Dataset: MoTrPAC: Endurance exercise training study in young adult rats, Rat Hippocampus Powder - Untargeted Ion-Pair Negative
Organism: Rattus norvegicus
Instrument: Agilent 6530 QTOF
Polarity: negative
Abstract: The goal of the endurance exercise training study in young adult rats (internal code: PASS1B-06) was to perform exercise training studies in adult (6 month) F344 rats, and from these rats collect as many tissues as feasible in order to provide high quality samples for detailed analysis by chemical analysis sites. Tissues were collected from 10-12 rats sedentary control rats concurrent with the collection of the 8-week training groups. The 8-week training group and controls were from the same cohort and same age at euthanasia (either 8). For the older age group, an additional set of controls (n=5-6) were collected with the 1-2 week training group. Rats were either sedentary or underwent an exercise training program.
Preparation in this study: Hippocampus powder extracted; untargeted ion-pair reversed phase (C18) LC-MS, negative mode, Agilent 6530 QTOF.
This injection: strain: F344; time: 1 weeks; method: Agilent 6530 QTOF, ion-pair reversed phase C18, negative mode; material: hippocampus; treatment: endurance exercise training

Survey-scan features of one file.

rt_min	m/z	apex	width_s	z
1.05	665.024	2.6e4	5	-
1.08	494.975	9.5e3	7	-
1.08	201.033	8.0e3	7	-
1.10	1024.979	8.0e3	6	-
1.10	283.040	5.8e3	6	-
1.12	712.931	1.3e5	6	1
1.12	614.951	1.3e5	6	1
1.12	696.957	1.2e5	6	1
1.12	141.023	1.2e5	9	1
1.12	810.912	1.1e5	6	1
1.12	630.925	8.7e4	6	1
1.12	876.943	7.8e4	6	1
1.12	680.982	7.6e4	6	1
1.12	728.906	7.5e4	6	1
1.12	516.970	7.4e4	6	1
1.12	990.898	6.9e4	6	1
1.12	974.924	6.9e4	6	1
1.12	418.990	6.9e4	6	1
1.12	434.964	6.0e4	6	1
1.12	532.945	5.8e4	6	1
1.12	1072.904	5.1e4	6	1
1.12	826.886	4.8e4	6	1
1.12	583.002	4.6e4	6	1
1.12	1088.879	4.5e4	6	1
1.12	156.997	4.5e4	9	-
1.12	1006.873	4.4e4	9	1
1.12	321.010	4.3e4	5	1
1.12	336.984	4.0e4	6	1
1.12	1170.885	3.3e4	6	1
1.12	1154.909	3.2e4	6	1
1.12	924.867	2.8e4	6	1
1.12	1186.859	2.6e4	6	1
1.12	1104.856	2.5e4	5	1
1.12	665.008	2.5e4	6	1
1.12	646.900	2.4e4	6	1
1.12	239.003	2.2e4	6	-
1.12	548.919	2.0e4	6	-
1.12	450.939	2.0e4	9	1
1.12	1138.936	1.9e4	5	1
1.12	744.881	1.7e4	9	-
1.12	1022.847	1.6e4	6	1
1.12	352.958	1.6e4	6	-
1.12	814.914	1.1e4	9	1
1.12	567.029	1.1e4	5	-
1.12	896.918	1.0e4	5	-
1.12	912.892	1.0e4	6	-
1.12	1010.871	9.3e3	4	-
1.12	1122.956	9.3e3	6	1
1.12	1075.908	9.0e3	9	1
1.12	1120.829	8.2e3	4	-
1.12	1163.899	8.1e3	4	-
1.12	1114.908	8.0e3	7	1
1.12	732.905	7.7e3	6	-
1.12	550.919	7.6e3	5	-
1.12	1081.893	7.3e3	4	-
1.12	1032.902	7.0e3	9	2
1.12	254.977	6.9e3	4	-
1.12	1123.892	6.8e3	8	-
1.12	1108.852	6.5e3	5	-
1.12	618.950	6.5e3	5	-
1.12	1131.890	5.9e3	6	-
1.12	634.924	5.8e3	6	-
1.12	1080.894	5.5e3	4	-
1.12	1031.903	5.3e3	4	-
1.13	794.937	1.3e5	6	1
1.13	598.976	9.9e4	6	1
1.13	892.918	9.4e4	6	1
1.13	778.963	9.1e4	6	1
1.13	908.892	6.8e4	6	1
1.13	500.997	4.8e4	5	1
1.13	860.969	4.6e4	6	1
1.13	958.950	4.4e4	6	1
1.13	762.988	3.9e4	6	1
1.13	1056.930	3.7e4	6	1
1.13	403.015	3.6e4	6	1
1.13	305.035	2.1e4	6	1
1.13	1040.954	2.0e4	6	1
1.13	942.975	2.0e4	6	-
1.13	223.029	1.7e4	5	-
1.13	485.021	1.7e4	6	1
1.13	844.995	1.6e4	6	1
1.13	59.017	1.4e4	8	-
1.13	747.015	1.4e4	5	-
1.13	842.862	1.2e4	4	1
1.13	387.041	1.0e4	5	-
1.13	994.898	9.9e3	6	-
1.13	716.930	9.4e3	6	-
1.13	746.879	9.3e3	6	-
1.13	927.002	9.0e3	5	-
1.13	978.925	8.2e3	5	1
1.13	944.974	7.7e3	6	1
1.13	1179.878	7.2e3	4	-
1.13	1196.908	7.0e3	5	1
1.13	1162.898	6.9e3	4	-
1.13	830.884	6.8e3	4	-
1.13	1023.911	6.3e3	4	-
1.13	940.842	6.0e3	4	-
1.13	700.956	5.9e3	6	-
1.13	1158.910	5.6e3	4	1
1.13	1065.926	5.5e3	8	1
1.22	145.062	4.0e4	4	1
1.22	214.049	1.3e4	4	-
1.23	402.165	1.9e4	4	1
1.23	471.151	6.9e3	3	-
1.25	381.111	4.9e4	5	1
1.25	631.139	3.9e4	5	-
1.25	756.153	3.8e4	5	-
1.25	881.167	3.3e4	3	-
1.25	589.093	1.4e4	5	-
1.25	846.194	8.8e3	4	1
1.25	357.072	8.0e3	5	-
1.27	499.052	4.9e4	4	1
1.27	749.081	3.7e4	3	-
1.27	624.067	2.6e4	4	-
1.27	506.125	1.7e4	7	-
1.27	751.079	1.0e4	3	1
1.27	374.037	6.5e3	5	-
1.28	249.022	8.7e4	6	1
1.28	630.121	4.6e4	4	-
1.28	505.106	4.1e4	4	-
1.28	886.205	3.2e4	4	-
1.28	892.259	2.4e4	3	1
1.28	637.191	2.3e4	4	-
1.28	755.136	2.2e4	3	-
1.28	762.206	2.0e4	4	-
1.28	761.190	1.9e4	3	-
1.28	887.221	1.8e4	3	-
1.28	720.162	9.3e3	4	-
1.28	1148.341	8.4e3	3	-
1.28	79.958	8.2e3	8	-
1.28	595.147	5.6e3	4	-
1.30	124.008	9.0e4	9	1
1.30	636.176	3.7e4	4	-
1.30	511.161	3.6e4	5	1
1.30	898.313	2.0e4	4	1
1.30	1160.450	1.6e4	4	-
1.30	767.244	1.5e4	4	-
1.30	380.091	1.2e4	5	-
1.30	643.247	1.1e4	4	-
1.30	768.260	1.1e4	4	-
1.30	1154.396	7.6e3	4	-
1.30	1029.382	6.7e3	4	1
1.30	339.063	6.5e3	4	-
1.30	1024.340	6.0e3	3	-
1.32	517.216	2.5e4	5	-
1.32	773.300	2.5e4	5	1
1.32	904.369	2.0e4	5	-
1.32	905.383	1.8e4	5	1
1.32	1166.506	1.4e4	5	1
1.32	255.077	1.4e4	5	-
1.32	387.165	1.3e4	7	-
1.32	642.230	1.1e4	5	-
1.32	1035.438	1.0e4	5	-
1.33	779.355	1.5e5	5	1
1.33	1172.562	6.2e4	5	1
1.33	648.285	3.5e4	5	1
1.33	386.147	2.9e4	5	-
1.33	1178.617	2.8e4	4	1
1.33	654.341	2.2e4	4	1
1.33	785.410	2.0e4	4	1
1.33	392.201	2.0e4	5	1
1.33	130.063	1.6e4	5	-
1.33	261.132	1.3e4	4	-
1.33	910.424	1.3e4	5	1
1.33	88.041	1.2e4	5	-
1.33	523.271	1.1e4	5	1
1.33	916.478	9.3e3	4	1
1.33	1047.548	5.8e3	4	1
1.33	518.226	5.6e3	4	-
1.35	851.402	7.5e3	4	-
1.37	466.125	8.3e3	4	1
1.40	585.217	9.1e3	4	-
1.42	595.166	6.5e3	5	-
1.43	281.031	1.8e4	14	1
1.43	736.185	9.8e3	5	1
1.43	323.078	8.0e3	12	1
1.47	140.012	1.1e4	17	1
1.48	605.116	1.6e4	14	-
1.50	929.201	6.0e3	10	1
1.52	464.097	1.5e4	13	-
1.52	887.154	8.7e3	12	1
1.52	788.183	6.6e3	10	1
1.52	1070.219	6.0e3	7	1
1.52	768.116	5.6e3	13	1
1.53	1028.172	8.1e3	10	1
1.53	909.135	5.4e3	12	-
1.55	704.088	5.9e3	13	-
1.57	845.107	8.1e3	12	1
1.57	444.032	7.2e3	16	-
2.21	151.027	1.4e4	13	-
2.36	243.062	3.1e4	9	1
2.36	374.157	2.9e4	8	1
2.36	116.929	1.3e4	31	-
2.36	380.177	6.7e3	8	1
2.36	283.164	6.0e3	7	-
2.36	436.243	5.9e3	7	-
2.40	396.139	1.0e4	11	1
2.41	487.132	2.4e4	10	1
3.66	245.971	2.2e4	20	-
3.68	331.046	7.6e3	22	-
3.68	201.981	6.4e3	18	-
3.69	183.971	2.3e4	20	1
3.69	414.126	5.4e3	15	-
3.73	102.056	1.2e4	8	1
3.74	146.046	6.0e4	10	1
3.74	99.926	6.8e3	18	-
3.76	132.924	1.1e4	17	-
3.78	115.921	7.0e3	18	-
3.81	215.961	1.1e4	18	-
4.26	231.956	1.1e4	9	1
4.28	115.921	1.8e4	9	-
4.28	132.924	1.1e4	8	1
4.28	99.926	8.5e3	8	-
4.28	143.976	7.5e3	8	1
4.59	116.929	6.4e3	50	-
4.69	158.939	8.0e3	42	-
4.93	487.100	1.5e4	12	1
4.94	547.122	1.5e4	14	1
4.96	605.036	5.3e3	14	-
5.29	445.054	1.8e4	9	1
5.49	273.038	1.4e4	7	1
5.49	547.083	8.7e3	5	1
5.62	980.017	3.6e5	3	1
5.62	955.971	2.5e4	4	1
5.62	982.994	1.4e4	5	1
5.62	1165.984	8.7e3	9	-
5.62	805.985	6.1e3	4	-
5.62	961.993	5.5e3	3	1
5.64	440.106	4.3e4	8	1
5.64	1023.977	9.7e3	4	-
5.64	173.009	8.2e3	8	-
5.64	533.186	7.7e3	7	1
5.64	511.028	5.9e3	9	1
5.66	134.047	1.0e4	7	1
5.67	175.025	1.0e4	7	1
5.67	1087.324	7.4e3	6	1
5.67	493.017	6.0e3	9	1
5.79	129.020	6.5e3	9	-
5.81	191.020	2.2e4	7	1
5.81	209.030	1.3e4	7	1
5.81	518.136	1.2e4	5	1
5.81	147.030	7.6e3	8	-
5.82	500.126	3.5e4	5	1
5.82	308.099	3.0e4	6	1
5.82	617.204	2.2e4	4	1
5.82	87.009	7.1e3	6	-
5.84	554.149	2.2e4	4	1
5.84	245.043	1.6e4	4	-
5.86	406.076	1.2e4	3	-
5.86	298.024	9.2e3	4	1
5.87	582.068	6.6e3	5	-
5.89	194.947	4.8e4	6	-
5.89	96.970	3.1e4	5	-
5.89	292.923	2.9e4	6	-
5.89	176.936	2.2e4	5	-
5.89	390.900	1.7e4	6	-
5.89	78.960	1.2e4	5	-
5.89	488.877	8.5e3	6	-
5.94	722.989	6.5e3	5	1
5.94	624.802	5.8e3	14	-
6.01	955.972	1.8e4	26	-
6.07	957.970	6.7e3	27	-
6.11	136.892	7.9e3	18	-
6.12	134.895	2.1e4	21	-
6.22	639.011	7.2e3	12	-
6.24	519.052	2.8e4	9	1
6.24	801.064	8.5e3	11	1
6.44	1010.027	1.2e4	16	1
6.57	519.053	5.5e3	10	1
6.71	431.036	1.1e4	7	1
6.71	625.032	8.7e3	7	1
6.72	171.007	1.6e4	9	1
6.72	709.029	9.0e3	6	1
6.72	365.002	8.0e3	8	1
6.72	731.010	7.2e3	7	1
6.72	558.998	6.7e3	7	-
6.74	343.020	3.1e4	7	1
6.74	537.016	2.2e4	7	-
6.74	903.024	7.5e3	5	1
6.82	672.085	1.7e4	5	1
6.82	270.932	8.2e3	7	-
6.82	598.049	6.4e3	6	-
6.84	478.090	1.1e5	7	1
6.84	500.072	3.1e4	6	1
6.84	566.106	1.6e4	6	1
6.84	829.137	1.3e4	7	1
6.84	1001.149	1.1e4	5	1
6.84	823.122	1.0e4	6	1
6.84	1158.203	5.5e3	5	1
6.85	807.155	4.7e4	7	1
6.85	964.207	2.7e4	7	1
6.85	657.124	1.4e4	11	1
6.85	980.171	1.3e4	9	1
6.85	1136.221	1.3e4	6	1
6.85	404.051	6.9e3	10	1
6.85	998.145	6.1e3	8	1
6.85	979.166	5.8e3	7	-
6.85	1062.185	5.6e3	7	1
6.87	306.077	5.7e5	8	1
6.87	613.160	2.8e5	7	1
6.87	635.142	2.3e5	8	1
6.87	651.110	2.1e4	8	1
6.87	958.191	2.0e4	7	1
6.87	272.089	1.2e4	8	1
6.87	733.118	1.2e4	10	1
6.87	669.080	9.1e3	10	1
6.87	976.163	8.9e3	7	1
6.87	942.226	8.0e3	7	1
6.87	406.002	6.3e3	11	1
6.89	498.103	8.5e3	6	1
6.89	191.020	7.3e3	6	-
6.90	473.101	9.7e3	6	1
6.90	166.018	5.5e3	7	-
6.92	1076.198	7.2e3	8	1
6.92	607.132	6.5e3	13	1
6.94	418.069	1.5e4	10	1
6.94	769.116	1.4e4	10	1
6.94	763.100	1.1e4	9	1
6.95	440.051	2.2e4	10	-
6.95	328.058	1.8e4	14	1
6.95	881.108	8.1e3	9	1
6.95	568.009	6.5e3	8	-
6.99	686.019	5.7e3	9	1
7.00	574.026	6.7e3	9	1
7.02	536.096	1.2e4	7	1
7.04	462.033	6.4e3	13	1
7.15	796.076	1.7e4	8	1
7.17	774.094	7.1e4	7	1
7.17	892.120	8.9e3	8	1
7.17	969.184	6.7e3	8	1
7.17	576.030	5.7e3	10	1
7.20	662.102	3.8e5	9	1
7.20	540.054	2.3e5	9	1
7.20	993.656	5.9e4	6	2
7.20	760.077	3.8e4	10	1
7.20	1004.647	1.1e4	8	2
7.20	762.026	8.9e3	9	1
7.22	744.104	2.5e4	10	1
7.22	834.115	6.4e3	10	-
7.24	684.083	2.1e4	10	1
7.24	562.035	7.1e3	10	1
7.24	644.038	6.2e3	11	1
7.29	985.152	4.3e4	7	1
7.29	922.131	1.5e4	7	1
7.29	725.097	1.3e4	11	1
7.29	692.112	9.2e3	8	1
7.29	747.079	5.9e3	9	1
7.30	1007.135	1.7e4	8	1
7.32	645.096	6.4e3	7	1
7.32	944.112	5.4e3	8	1
7.35	582.074	5.3e3	9	-
7.39	146.966	1.2e4	12	-
7.62	221.031	7.0e3	7	-
7.69	378.098	5.9e3	9	1
7.70	325.014	5.6e3	8	-
7.72	638.126	5.5e3	7	1
7.74	519.052	1.1e4	6	1
7.74	259.022	7.7e3	8	-
7.87	323.029	2.3e4	7	1
7.87	583.058	2.2e4	8	1
7.87	493.027	2.0e4	6	1
7.87	449.058	6.4e3	5	-
7.89	647.064	1.5e5	6	1
7.89	669.046	2.3e4	6	1
7.89	971.099	1.6e4	6	1
7.89	993.081	1.5e4	6	1
7.89	1015.064	1.1e4	6	1
7.89	345.011	7.8e3	7	1
7.89	929.075	6.1e3	6	1
7.89	422.955	6.1e3	6	-
7.90	408.006	9.5e3	6	1
7.99	671.044	3.2e4	5	1
7.99	493.004	5.7e3	4	-
7.99	1056.066	5.5e3	5	1
8.00	686.055	3.2e4	5	1
8.00	607.041	5.8e3	5	1
8.02	695.054	3.7e4	4	-
8.02	1095.085	3.0e4	4	1
8.02	1058.094	1.8e4	4	-
8.02	347.024	1.7e4	5	-
8.02	1074.109	1.6e4	4	-
8.02	732.046	1.4e4	4	-
8.02	1080.075	1.4e4	4	-
8.02	696.094	6.9e3	8	1
8.02	622.052	5.5e3	4	-
8.09	447.029	5.5e3	8	1
8.15	146.966	1.0e4	21	-
8.33	513.256	8.0e3	8	1
8.37	982.991	1.3e4	80	-
8.37	61.989	6.5e3	16	-
8.45	473.261	9.8e3	5	1
8.48	1086.149	5.3e3	14	1
8.50	1064.168	1.9e4	11	1
8.50	444.028	6.4e3	12	-
8.50	717.106	6.4e3	13	-
8.50	1079.134	5.5e3	15	-
8.53	693.119	2.1e6	9	1
8.53	1040.183	8.4e5	8	1
8.53	565.166	2.4e4	8	1
8.53	445.981	2.0e4	9	1
